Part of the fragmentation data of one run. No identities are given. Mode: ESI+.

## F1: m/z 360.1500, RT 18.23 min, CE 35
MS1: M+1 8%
<pre>
130.094 [32]
148.148 [31]
163.066 [91]
185.151 [44]
200.103 [42]
213.042 [571]
214.086 [35]
228.968 [33]
254.222 [38]
306.244 [46]
324.372 [155]
325.048 [1000]
335.015 [63]
342.044 [485]
342.899 [415]
343.798 [32]
</pre>

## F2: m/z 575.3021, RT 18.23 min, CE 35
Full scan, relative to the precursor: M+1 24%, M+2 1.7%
<pre>
217.048 [90]
234.202 [59]
313.170 [78]
323.702 [77]
330.132 [43]
331.121 [227]
332.164 [60]
342.170 [85]
349.126 [447]
350.183 [70]
425.246 [93]
443.238 [812]
444.276 [277]
540.321 [67]
557.400 [1000]
558.338 [488]
559.269 [90]
</pre>

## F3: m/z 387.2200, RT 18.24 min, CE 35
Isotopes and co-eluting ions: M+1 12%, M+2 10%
<pre>
187.085 [58]
203.137 [1000]
217.229 [42]
254.115 [101]
272.152 [135]
343.345 [67]
344.037 [37]
364.973 [56]
369.195 [334]
378.070 [176]
379.314 [76]
</pre>

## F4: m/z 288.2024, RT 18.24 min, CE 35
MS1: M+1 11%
<pre>
140.040 [48]
156.031 [90]
156.955 [212]
158.061 [98]
175.137 [575]
176.120 [235]
187.105 [35]
213.934 [267]
225.112 [30]
228.203 [60]
229.210 [118]
230.175 [66]
243.160 [68]
253.088 [46]
254.229 [216]
255.090 [33]
270.249 [159]
271.174 [823]
272.288 [1000]
279.714 [66]
280.315 [59]
</pre>

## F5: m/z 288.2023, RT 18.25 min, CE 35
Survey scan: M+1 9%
<pre>
156.044 [108]
157.115 [89]
158.060 [55]
175.115 [637]
213.162 [345]
228.136 [49]
229.159 [144]
253.151 [133]
254.273 [34]
270.240 [288]
271.249 [1000]
279.337 [32]
</pre>

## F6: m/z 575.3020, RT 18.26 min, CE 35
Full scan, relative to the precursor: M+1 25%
<pre>
217.057 [76]
234.142 [52]
313.265 [35]
330.030 [39]
331.168 [274]
342.089 [78]
349.113 [377]
425.288 [100]
443.233 [881]
462.172 [57]
540.453 [38]
557.295 [1000]
558.271 [269]
</pre>

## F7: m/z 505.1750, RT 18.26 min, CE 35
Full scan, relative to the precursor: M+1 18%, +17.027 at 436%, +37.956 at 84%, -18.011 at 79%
<pre>
244.222 [45]
305.126 [146]
319.950 [34]
324.869 [112]
325.830 [41]
340.180 [48]
342.832 [77]
358.314 [44]
366.433 [40]
388.216 [32]
394.202 [94]
400.021 [59]
412.396 [110]
418.477 [32]
430.207 [125]
442.270 [33]
460.881 [36]
461.815 [62]
469.245 [259]
470.256 [50]
486.119 [122]
487.202 [1000]
488.321 [85]
</pre>

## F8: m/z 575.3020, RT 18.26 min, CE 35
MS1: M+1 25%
<pre>
216.981 [85]
227.037 [51]
234.216 [43]
313.117 [85]
323.735 [56]
330.135 [49]
331.144 [243]
332.142 [69]
342.148 [102]
349.258 [414]
350.250 [66]
415.118 [38]
425.264 [128]
443.238 [848]
444.282 [194]
462.381 [42]
540.270 [53]
557.319 [1000]
558.304 [576]
559.359 [71]
</pre>

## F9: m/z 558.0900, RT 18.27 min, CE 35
<pre>
334.096 [34]
340.153 [57]
358.306 [49]
396.018 [63]
397.040 [77]
426.151 [30]
439.016 [1000]
469.237 [49]
499.266 [228]
539.504 [89]
540.419 [74]
</pre>

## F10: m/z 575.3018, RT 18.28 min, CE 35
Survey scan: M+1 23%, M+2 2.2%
<pre>
217.140 [59]
227.250 [55]
233.921 [60]
258.085 [34]
313.139 [93]
330.682 [150]
331.288 [181]
341.766 [73]
349.198 [434]
415.108 [35]
425.405 [68]
443.264 [833]
540.340 [123]
557.277 [1000]
558.232 [318]
</pre>

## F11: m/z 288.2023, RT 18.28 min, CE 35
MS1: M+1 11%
<pre>
156.087 [86]
157.069 [102]
158.049 [55]
175.157 [630]
213.080 [514]
228.175 [50]
229.101 [165]
253.224 [194]
270.299 [456]
271.186 [1000]
279.054 [53]
</pre>

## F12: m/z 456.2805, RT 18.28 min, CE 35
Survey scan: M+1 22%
<pre>
244.148 [1000]
</pre>

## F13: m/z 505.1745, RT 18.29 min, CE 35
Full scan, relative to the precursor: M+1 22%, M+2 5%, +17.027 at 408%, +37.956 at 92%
<pre>
198.065 [42]
203.958 [97]
241.045 [62]
243.087 [34]
252.937 [31]
262.260 [39]
275.998 [69]
305.116 [153]
325.085 [158]
340.298 [94]
356.257 [50]
357.133 [46]
358.263 [47]
376.391 [45]
388.457 [35]
391.232 [45]
394.277 [71]
412.044 [176]
430.220 [110]
434.194 [31]
452.358 [68]
469.195 [213]
470.183 [144]
486.448 [277]
487.327 [1000]
488.413 [127]
</pre>

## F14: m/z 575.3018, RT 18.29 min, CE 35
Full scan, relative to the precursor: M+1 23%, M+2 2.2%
<pre>
217.044 [83]
227.055 [39]
234.138 [64]
314.221 [30]
323.843 [104]
329.994 [47]
331.137 [279]
332.260 [108]
342.341 [96]
349.107 [550]
350.275 [61]
415.250 [36]
425.276 [67]
426.292 [38]
443.195 [827]
444.346 [369]
462.238 [34]
539.248 [46]
540.161 [78]
557.339 [1000]
558.347 [704]
559.322 [82]
</pre>

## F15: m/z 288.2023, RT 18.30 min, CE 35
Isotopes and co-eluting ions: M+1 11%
<pre>
139.976 [35]
156.193 [97]
157.005 [102]
158.128 [55]
175.055 [683]
213.077 [597]
228.210 [92]
229.202 [138]
253.152 [158]
254.234 [40]
270.301 [377]
271.211 [1000]
279.048 [109]
</pre>

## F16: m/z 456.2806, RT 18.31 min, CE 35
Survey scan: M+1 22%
<pre>
147.045 [30]
244.131 [1000]
438.162 [31]
</pre>

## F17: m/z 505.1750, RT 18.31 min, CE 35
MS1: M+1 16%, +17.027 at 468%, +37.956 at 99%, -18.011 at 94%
<pre>
162.890 [64]
204.178 [53]
242.004 [64]
243.296 [89]
288.240 [44]
305.096 [148]
320.284 [62]
325.057 [191]
331.399 [51]
337.319 [45]
343.009 [45]
358.284 [110]
389.452 [51]
394.307 [74]
400.301 [47]
412.089 [394]
415.863 [64]
418.215 [58]
430.201 [271]
432.996 [80]
452.324 [93]
458.976 [46]
462.280 [61]
468.214 [42]
469.366 [431]
486.259 [393]
487.125 [1000]
488.204 [174]
</pre>

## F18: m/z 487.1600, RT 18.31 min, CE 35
<pre>
144.961 [47]
162.916 [228]
213.170 [53]
220.115 [40]
227.163 [70]
243.852 [84]
260.120 [41]
291.853 [41]
314.338 [60]
324.855 [1000]
338.275 [146]
341.186 [62]
371.203 [141]
395.866 [610]
397.339 [89]
402.660 [53]
412.087 [49]
414.861 [55]
423.873 [107]
431.449 [114]
442.818 [40]
444.437 [59]
464.940 [39]
469.202 [645]
470.320 [96]
473.010 [106]
477.814 [74]
478.887 [787]
</pre>

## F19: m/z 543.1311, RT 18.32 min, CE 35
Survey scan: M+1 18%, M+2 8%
<pre>
211.171 [63]
219.140 [92]
237.074 [138]
244.176 [66]
283.334 [65]
312.242 [87]
317.303 [70]
333.230 [56]
358.249 [372]
363.159 [236]
372.018 [126]
392.282 [195]
393.419 [57]
396.292 [260]
414.371 [136]
430.495 [109]
440.176 [109]
450.123 [65]
454.451 [135]
468.412 [107]
480.137 [60]
489.702 [60]
506.458 [210]
507.411 [182]
508.539 [104]
524.308 [294]
525.335 [1000]
533.298 [65]
</pre>

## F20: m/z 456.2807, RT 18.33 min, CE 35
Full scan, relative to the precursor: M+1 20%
<pre>
244.105 [1000]
</pre>

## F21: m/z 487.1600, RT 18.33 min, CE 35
<pre>
162.801 [616]
244.008 [149]
271.095 [215]
280.876 [102]
295.290 [158]
300.252 [226]
322.374 [92]
324.874 [811]
355.081 [94]
358.288 [77]
365.084 [110]
371.404 [323]
395.859 [519]
401.251 [112]
414.911 [278]
419.487 [121]
423.873 [90]
431.117 [79]
437.921 [131]
444.437 [360]
451.069 [117]
461.515 [79]
467.060 [101]
468.258 [178]
469.388 [874]
470.295 [556]
478.001 [103]
478.940 [1000]
</pre>

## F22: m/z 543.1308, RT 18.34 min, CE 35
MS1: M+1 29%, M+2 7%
<pre>
197.168 [94]
230.253 [117]
268.281 [87]
292.297 [276]
300.288 [223]
322.055 [89]
358.378 [551]
359.118 [77]
396.260 [194]
411.437 [99]
412.338 [177]
423.075 [145]
426.699 [77]
441.332 [94]
444.273 [80]
449.433 [64]
454.178 [248]
455.855 [77]
459.229 [162]
479.071 [100]
498.053 [103]
506.298 [172]
508.066 [436]
521.621 [363]
524.145 [288]
525.505 [1000]
526.476 [128]
534.290 [199]
</pre>

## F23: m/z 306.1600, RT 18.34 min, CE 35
<pre>
157.026 [96]
157.990 [65]
173.996 [96]
175.164 [243]
246.059 [60]
247.157 [148]
271.093 [59]
272.126 [35]
288.133 [386]
289.227 [1000]
297.003 [76]
</pre>

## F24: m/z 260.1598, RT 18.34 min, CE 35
<pre>
242.132 [1000]
243.189 [655]
</pre>

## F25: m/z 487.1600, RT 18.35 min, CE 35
<pre>
226.767 [95]
244.145 [119]
271.119 [48]
272.031 [54]
282.092 [39]
317.312 [47]
322.774 [61]
325.002 [85]
338.413 [50]
341.254 [61]
355.222 [45]
371.390 [202]
372.336 [61]
374.138 [58]
387.316 [71]
395.740 [664]
400.104 [76]
415.237 [115]
423.750 [52]
431.406 [112]
444.384 [126]
451.278 [72]
455.300 [40]
468.266 [174]
469.439 [553]
470.382 [407]
472.782 [92]
478.969 [1000]
</pre>

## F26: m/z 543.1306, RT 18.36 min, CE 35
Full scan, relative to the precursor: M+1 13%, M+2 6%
<pre>
199.140 [143]
213.094 [150]
218.892 [90]
226.126 [150]
244.215 [89]
312.041 [72]
315.056 [110]
319.138 [69]
331.209 [159]
340.320 [197]
358.295 [510]
360.067 [80]
381.081 [92]
409.466 [101]
414.390 [79]
423.186 [123]
430.319 [110]
437.210 [92]
438.953 [101]
445.112 [113]
454.217 [237]
480.401 [75]
506.208 [140]
508.343 [197]
524.299 [435]
525.329 [1000]
526.533 [303]
534.394 [464]
</pre>

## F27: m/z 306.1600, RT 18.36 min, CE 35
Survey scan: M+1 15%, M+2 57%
<pre>
111.966 [30]
157.069 [147]
158.089 [69]
174.084 [151]
175.122 [272]
247.209 [149]
271.200 [111]
272.226 [46]
288.172 [386]
289.255 [1000]
297.197 [89]
</pre>

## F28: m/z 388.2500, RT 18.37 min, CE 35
<pre>
147.037 [203]
194.904 [39]
203.172 [199]
204.025 [125]
208.102 [57]
225.151 [344]
242.096 [1000]
258.230 [38]
259.973 [32]
275.126 [177]
286.245 [71]
297.675 [36]
298.852 [88]
307.059 [70]
313.204 [44]
316.933 [48]
324.398 [54]
342.683 [38]
344.912 [34]
352.208 [81]
353.401 [411]
370.140 [374]
371.223 [273]
379.799 [35]
</pre>

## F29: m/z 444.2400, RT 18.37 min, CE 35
<pre>
203.175 [553]
214.101 [32]
224.239 [49]
241.960 [302]
244.106 [82]
409.278 [30]
426.325 [1000]
427.316 [565]
</pre>

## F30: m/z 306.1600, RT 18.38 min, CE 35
<pre>
157.053 [84]
158.045 [62]
173.972 [95]
175.149 [227]
247.227 [140]
271.190 [71]
272.145 [32]
288.185 [236]
289.150 [1000]
297.343 [42]
</pre>

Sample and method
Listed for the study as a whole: food metagenome, blank sample
MS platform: LTQ-FT (Thermo Fisher Scientific)
Sample: food: Natto; organism: food metagenome
Dataset: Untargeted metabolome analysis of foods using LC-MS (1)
